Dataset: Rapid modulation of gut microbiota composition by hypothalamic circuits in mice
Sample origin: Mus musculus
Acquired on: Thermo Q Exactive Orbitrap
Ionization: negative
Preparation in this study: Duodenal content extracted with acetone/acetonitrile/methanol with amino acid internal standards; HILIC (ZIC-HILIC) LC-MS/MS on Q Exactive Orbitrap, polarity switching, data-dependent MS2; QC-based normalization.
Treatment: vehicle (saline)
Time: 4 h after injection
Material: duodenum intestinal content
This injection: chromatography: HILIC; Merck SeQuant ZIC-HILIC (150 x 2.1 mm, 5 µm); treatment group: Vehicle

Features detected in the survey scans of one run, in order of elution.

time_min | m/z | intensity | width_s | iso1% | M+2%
20.48 | 126.906 | 3.8e4 | 39 | - | -
20.53 | 91.027 | 4.1e5 | 23 | - | -
20.53 | 218.983 | 1.1e5 | 45 | - | -
20.53 | 166.925 | 6.0e4 | 42 | - | -
20.53 | 132.068 | 3.8e4 | 32 | - | -
20.58 | 304.914 | 1.8e5 | 35 | - | -
20.58 | 320.886 | 8.7e4 | 48 | - | -
20.58 | 321.904 | 7.9e4 | 35 | - | -
20.58 | 303.960 | 4.6e4 | 32 | - | -
20.58 | 313.931 | 4.5e4 | 35 | - | -
20.58 | 354.957 | 3.4e4 | 26 | - | -
20.64 | 191.947 | 4.3e5 | 52 | - | -
20.64 | 208.936 | 1.9e5 | 87 | - | -
20.64 | 259.933 | 1.5e5 | 58 | - | -
20.64 | 310.931 | 1.3e5 | 58 | - | -
20.64 | 181.918 | 8.8e4 | 55 | - | -
20.64 | 178.950 | 5.7e4 | 48 | - | -
20.64 | 235.973 | 5.3e4 | 45 | - | -
20.64 | 155.047 | 3.8e4 | 148 | - | -
20.64 | 188.973 | 3.7e4 | 13 | - | -
20.64 | 249.905 | 3.7e4 | 32 | - | -
20.64 | 183.915 | 3.6e4 | 36 | - | -
20.64 | 467.301 | 3.5e4 | 52 | - | -
20.64 | 440.889 | 3.4e4 | 16 | - | -
20.69 | 372.902 | 7.5e4 | 39 | - | -
20.69 | 146.973 | 6.4e4 | 151 | - | -
20.69 | 337.876 | 4.5e4 | 35 | - | -
20.69 | 132.956 | 3.9e4 | 26 | - | -
20.74 | 90.980 | 3.0e5 | 29 | - | -
20.74 | 228.999 | 1.7e5 | 45 | - | -
20.74 | 210.932 | 5.5e4 | 97 | - | -
20.74 | 236.954 | 5.0e4 | 84 | - | -
20.74 | 62.985 | 3.9e4 | 116 | - | -
20.74 | 244.986 | 2.5e4 | 32 | - | -
20.80 | 327.921 | 5.0e4 | 39 | - | -
20.80 | 378.919 | 4.2e4 | 55 | - | -
20.80 | 286.950 | 3.5e4 | 19 | - | -
20.80 | 138.861 | 2.5e4 | 26 | - | -
20.85 | 225.927 | 1.8e5 | 68 | - | -
20.91 | 91.027 | 4.2e5 | 38 | - | -
20.91 | 82.947 | 6.5e4 | 74 | - | -
20.91 | 276.924 | 5.5e4 | 80 | - | -
20.91 | 161.047 | 4.9e4 | 61 | - | -
20.91 | 195.052 | 3.6e4 | 16 | - | -
20.91 | 175.026 | 3.5e4 | 42 | - | -
20.91 | 197.067 | 3.4e4 | 19 | - | -
20.91 | 173.094 | 3.2e4 | 42 | - | -
20.91 | 144.925 | 3.2e4 | 78 | - | -
20.91 | 142.997 | 2.7e4 | 35 | - | -
20.96 | 182.998 | 1.0e5 | 83 | - | -
20.96 | 135.972 | 4.3e4 | 48 | - | -
21.01 | 300.902 | 4.1e4 | 45 | - | -
21.01 | 158.083 | 3.1e4 | 35 | - | -
21.12 | 183.849 | 5.3e4 | 187 | - | -
21.12 | 172.942 | 4.0e4 | 32 | - | -
21.12 | 179.904 | 2.5e4 | 19 | - | -
21.17 | 84.944 | 3.7e4 | 26 | - | -
21.17 | 183.004 | 3.0e4 | 26 | - | -
21.22 | 225.000 | 6.2e4 | 29 | - | -
21.22 | 403.306 | 6.1e4 | 103 | - | -
21.22 | 114.991 | 4.4e4 | 42 | - | -
21.22 | 91.034 | 3.7e4 | 38 | - | -
21.28 | 209.950 | 3.6e4 | 32 | - | -
21.28 | 162.895 | 2.3e4 | 32 | - | -
21.33 | 91.028 | 4.3e5 | 42 | - | -
21.33 | 143.072 | 4.0e4 | 45 | - | -
21.33 | 186.865 | 3.5e4 | 45 | - | -
21.33 | 135.922 | 3.3e4 | 77 | - | -
21.38 | 132.068 | 5.3e4 | 122 | - | -
21.38 | 116.908 | 4.6e4 | 48 | - | -
21.38 | 140.037 | 3.7e4 | 80 | - | -
21.38 | 170.885 | 3.1e4 | 22 | - | -
21.44 | 101.025 | 6.2e4 | 203 | - | -
21.49 | 257.819 | 5.1e4 | 58 | - | -
21.49 | 454.289 | 3.3e4 | 38 | - | -
21.54 | 137.037 | 4.9e4 | 67 | - | -
21.54 | 187.874 | 4.6e4 | 58 | - | -
21.60 | 90.981 | 4.5e5 | 29 | - | -
21.60 | 130.993 | 5.2e4 | 45 | - | -
21.60 | 155.875 | 4.3e4 | 148 | - | -
21.60 | 124.042 | 3.5e4 | 19 | - | -
21.60 | 292.896 | 3.5e4 | 51 | - | -
21.65 | 135.972 | 4.1e4 | 26 | - | -
21.65 | 181.038 | 3.8e4 | 61 | - | -
21.70 | 346.056 | 3.6e4 | 122 | - | -
21.70 | 127.941 | 3.6e4 | 35 | - | -
21.76 | 399.275 | 1.1e5 | 42 | - | -
21.76 | 313.098 | 6.6e4 | 270 | - | -
21.76 | 181.939 | 6.4e4 | 177 | - | -
21.76 | 313.931 | 5.5e4 | 29 | - | -
21.76 | 147.031 | 5.3e4 | 74 | - | -
21.76 | 125.037 | 4.0e4 | 48 | - | -
21.76 | 163.041 | 3.4e4 | 61 | - | -
21.81 | 237.950 | 4.3e4 | 38 | - | -
21.86 | 96.961 | 7.3e4 | 55 | - | -
21.86 | 82.946 | 6.3e4 | 19 | - | -
21.86 | 158.992 | 2.3e4 | 22 | - | -
21.92 | 248.960 | 1.1e5 | 158 | - | -
21.92 | 326.903 | 1.1e5 | 135 | - | -
21.92 | 92.035 | 1.1e5 | 594 | - | -
21.92 | 118.905 | 6.6e4 | 106 | - | -
21.92 | 209.920 | 4.9e4 | 22 | - | -
21.92 | 164.958 | 4.6e4 | 167 | - | -
21.92 | 243.062 | 3.5e4 | 87 | - | -
21.97 | 90.994 | 1.5e5 | 39 | - | -
21.97 | 182.981 | 7.2e4 | 35 | - | -
21.97 | 161.047 | 7.0e4 | 13 | - | -
21.97 | 182.897 | 4.4e4 | 219 | - | -
21.97 | 173.094 | 4.0e4 | 32 | - | -
21.97 | 143.073 | 3.7e4 | 29 | - | -
21.97 | 154.063 | 2.7e4 | 35 | - | -
22.03 | 103.041 | 1.2e5 | 786 | - | -
22.03 | 91.016 | 1.2e5 | 29 | - | -
22.03 | 182.998 | 8.4e4 | 29 | - | -
22.03 | 343.894 | 5.0e4 | 161 | - | -
22.03 | 179.057 | 4.8e4 | 87 | - | -
22.03 | 126.906 | 3.9e4 | 52 | - | -
22.08 | 91.027 | 4.2e5 | 13 | - | -
22.08 | 102.021 | 4.8e4 | 16 | - | -
22.08 | 172.942 | 4.3e4 | 29 | - | -
22.08 | 187.935 | 3.9e4 | 32 | - | -
22.08 | 316.948 | 3.7e4 | 39 | - | -
22.08 | 240.902 | 3.7e4 | 16 | - | -
22.08 | 255.922 | 3.5e4 | 16 | - | -
22.08 | 154.997 | 3.2e4 | 26 | - | -
22.13 | 92.929 | 6.5e4 | 52 | - | -
22.13 | 90.911 | 4.4e4 | 23 | - | -
22.13 | 159.067 | 4.0e4 | 45 | - | -
22.13 | 196.948 | 3.2e4 | 48 | - | -
22.13 | 407.280 | 2.9e4 | 23 | - | -
22.19 | 195.856 | 6.4e4 | 36 | - | -
22.19 | 248.887 | 5.2e4 | 74 | - | -
22.19 | 174.829 | 3.9e4 | 32 | - | -
22.24 | 170.834 | 1.3e5 | 39 | - | -
22.24 | 197.853 | 9.3e4 | 36 | - | -
22.24 | 168.837 | 9.2e4 | 45 | - | -
22.24 | 98.026 | 5.1e4 | 26 | - | -
22.29 | 375.275 | 6.2e4 | 254 | - | -
22.29 | 144.068 | 4.0e4 | 23 | - | -
22.29 | 209.920 | 3.8e4 | 26 | - | -
22.29 | 216.884 | 3.6e4 | 19 | - | -
22.35 | 91.028 | 4.1e5 | 23 | - | -
22.35 | 275.906 | 9.5e4 | 113 | - | -
22.35 | 199.851 | 3.5e4 | 19 | - | -
22.35 | 188.859 | 3.2e4 | 29 | - | -
22.35 | 158.992 | 2.8e4 | 26 | - | -
22.40 | 68.996 | 3.8e5 | 74 | - | -
22.40 | 158.980 | 9.2e4 | 142 | - | -
22.40 | 146.984 | 8.6e4 | 42 | - | -
22.40 | 91.022 | 8.6e4 | 39 | - | -
22.40 | 172.831 | 8.3e4 | 39 | - | -
22.40 | 82.947 | 5.6e4 | 94 | - | -
22.40 | 128.879 | 4.3e4 | 112 | - | -
22.40 | 113.026 | 4.2e4 | 106 | - | -
22.46 | 91.991 | 7.6e4 | 126 | - | -
22.46 | 69.009 | 5.4e4 | 68 | - | -
22.46 | 282.941 | 2.7e4 | 26 | - | -
22.51 | 90.981 | 4.1e5 | 32 | - | -
22.51 | 195.052 | 6.0e4 | 103 | - | -
22.51 | 170.885 | 5.7e4 | 71 | - | -
22.51 | 181.948 | 5.2e4 | 138 | - | -
22.51 | 175.026 | 3.6e4 | 29 | - | -
22.56 | 91.027 | 3.8e5 | 16 | - | -
22.56 | 146.940 | 2.9e5 | 151 | - | -
22.56 | 210.868 | 5.4e4 | 100 | - | -
22.56 | 96.010 | 4.8e4 | 26 | - | -
22.56 | 206.922 | 3.9e4 | 52 | - | -
22.62 | 178.921 | 4.4e4 | 55 | - | -
22.62 | 214.954 | 4.1e4 | 48 | - | -
22.62 | 131.047 | 2.7e4 | 39 | - | -
22.67 | 83.026 | 2.1e5 | 315 | - | -
22.67 | 199.888 | 6.9e4 | 119 | - | -
22.67 | 98.026 | 6.3e4 | 148 | - | -
22.67 | 88.005 | 4.9e4 | 45 | - | -
22.67 | 187.874 | 4.9e4 | 48 | - | -
22.67 | 216.885 | 4.6e4 | 48 | - | -
22.67 | 302.942 | 3.3e4 | 51 | - | -
22.73 | 258.916 | 1.7e5 | 350 | - | -
22.73 | 165.043 | 8.2e4 | 22 | - | -
22.73 | 229.006 | 7.1e4 | 200 | - | -
22.73 | 136.911 | 5.6e4 | 55 | - | -
22.73 | 214.892 | 5.1e4 | 45 | - | -
22.73 | 181.038 | 4.8e4 | 42 | - | -
22.73 | 394.891 | 4.4e4 | 119 | - | -
22.73 | 187.098 | 4.1e4 | 64 | - | -
22.73 | 173.094 | 3.9e4 | 19 | - | -
22.73 | 213.917 | 3.9e4 | 35 | - | -
22.73 | 163.930 | 3.5e4 | 84 | - | -
22.78 | 207.919 | 2.2e5 | 164 | - | -
22.78 | 453.286 | 1.4e5 | 164 | - | -
22.78 | 122.026 | 1.3e5 | 575 | - | -
22.78 | 142.052 | 1.2e5 | 16 | - | -
22.78 | 187.109 | 1.1e5 | 13 | - | -
22.78 | 159.079 | 6.6e4 | 26 | - | -
22.78 | 238.932 | 4.6e4 | 148 | - | -
22.78 | 264.934 | 3.8e4 | 42 | - | -
22.78 | 119.036 | 3.7e4 | 26 | - | -
22.83 | 71.014 | 2.2e5 | 247 | - | -
22.83 | 327.233 | 5.1e4 | 71 | - | -
22.83 | 132.031 | 4.7e4 | 129 | - | -
